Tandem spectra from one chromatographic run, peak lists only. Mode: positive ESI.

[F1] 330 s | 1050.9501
183.151 51
197.131 21
211.143 35
226.120 100
226.150 20
268.167 26
354.178 24
598.309 20
624.366 21
697.366 23

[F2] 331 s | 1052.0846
183.150 47
197.127 44
198.125 29
203.119 32
211.144 91
226.119 100
436.249 38
453.247 31
511.288 35
598.306 29

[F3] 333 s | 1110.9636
110.070 21
183.147 28
207.113 27
211.143 47
226.119 100
227.122 27
282.182 25
354.172 24
436.253 39
453.244 23

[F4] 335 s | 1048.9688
169.134 22
183.149 52
197.126 16
211.143 14
226.118 100
340.164 16
342.181 16
436.253 42
624.369 16
785.440 15

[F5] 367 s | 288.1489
97.993 8
123.012 6
163.022 7
205.034 8
211.101 24
229.105 17
247.122 63
249.149 9
265.133 100
266.135 16

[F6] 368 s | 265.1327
112.993 8
128.981 8
176.928 6
211.099 31
212.100 6
229.108 39
241.003 6
247.119 81
248.123 12
265.132 100

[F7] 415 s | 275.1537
117.086 6
121.105 8
140.921 6
149.020 7
239.131 21
240.138 8
241.089 6
257.142 43
258.141 7
275.153 100

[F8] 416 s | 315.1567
149.065 6
239.131 26
253.079 5
257.142 19
258.147 8
271.100 6
275.153 100
277.155 7
293.163 46
311.171 10

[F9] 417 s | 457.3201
239.131 14
257.141 26
275.153 100
276.156 11
277.158 5
277.187 7
293.164 41
294.167 8
311.175 7

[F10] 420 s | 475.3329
239.133 29
240.138 5
257.145 22
271.893 5
275.152 100
276.153 12
278.053 5
293.163 38
294.168 8
311.180 4

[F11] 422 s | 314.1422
81.082 9
149.061 10
184.989 8
239.130 22
257.144 35
269.081 11
271.095 9
275.154 100
276.161 13
293.160 46

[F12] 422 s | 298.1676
141.113 6
187.074 6
217.929 6
239.128 17
257.146 7
275.152 100
276.159 11
277.158 8
293.161 33
294.160 7

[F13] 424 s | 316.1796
149.063 9
151.025 8
229.048 6
239.134 12
240.137 6
257.141 13
275.153 100
276.158 10
293.161 32
294.166 15

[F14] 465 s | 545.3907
115.954 6
177.163 7
196.933 7
221.036 8
237.061 7
317.176 66
318.178 11
335.187 100
336.196 18
385.042 6

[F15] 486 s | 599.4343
319.197 23
320.198 5
337.204 100
338.208 18
355.215 22
356.220 6

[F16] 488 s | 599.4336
319.196 18
320.197 6
337.206 100
338.209 18
355.215 19

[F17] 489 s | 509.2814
85.027 7
245.108 7
259.021 6
317.180 7
321.113 6
337.210 9
339.165 8
365.107 11
453.237 10
509.284 100

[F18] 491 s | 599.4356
319.195 31
337.207 100
338.212 13
355.215 12

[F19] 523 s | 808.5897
146.983 14
184.074 100
185.079 13
207.997 12
625.533 9
626.588 5
749.514 7
750.583 12
806.569 4
808.580 11

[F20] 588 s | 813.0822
175.131 8
184.074 100
233.178 6
389.251 12
447.295 6
505.332 7
563.384 12
679.455 9
680.453 5
738.514 5

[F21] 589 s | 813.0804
157.122 7
175.133 9
184.074 100
233.176 6
389.247 7
447.289 10
563.385 8
679.462 6
680.452 7
737.495 7

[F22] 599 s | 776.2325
167.059 20
223.067 27
225.045 19
285.013 23
299.061 78
355.070 100
356.075 44
357.063 19
359.027 34
371.104 28

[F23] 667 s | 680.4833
439.205 25
440.211 15
495.266 91
496.272 29
551.334 80
552.329 48
607.389 100
608.407 28
663.456 54
664.455 31

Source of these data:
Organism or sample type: Homo sapiens
MS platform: maXis
Study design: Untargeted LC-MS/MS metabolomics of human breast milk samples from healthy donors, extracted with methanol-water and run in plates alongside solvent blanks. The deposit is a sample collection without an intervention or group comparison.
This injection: method: positive ESI, C18 RP-UPLC, maXis Impact, 5 uL injection; clinical group: healthy; extract: methanol-water (4:1); material: breast milk
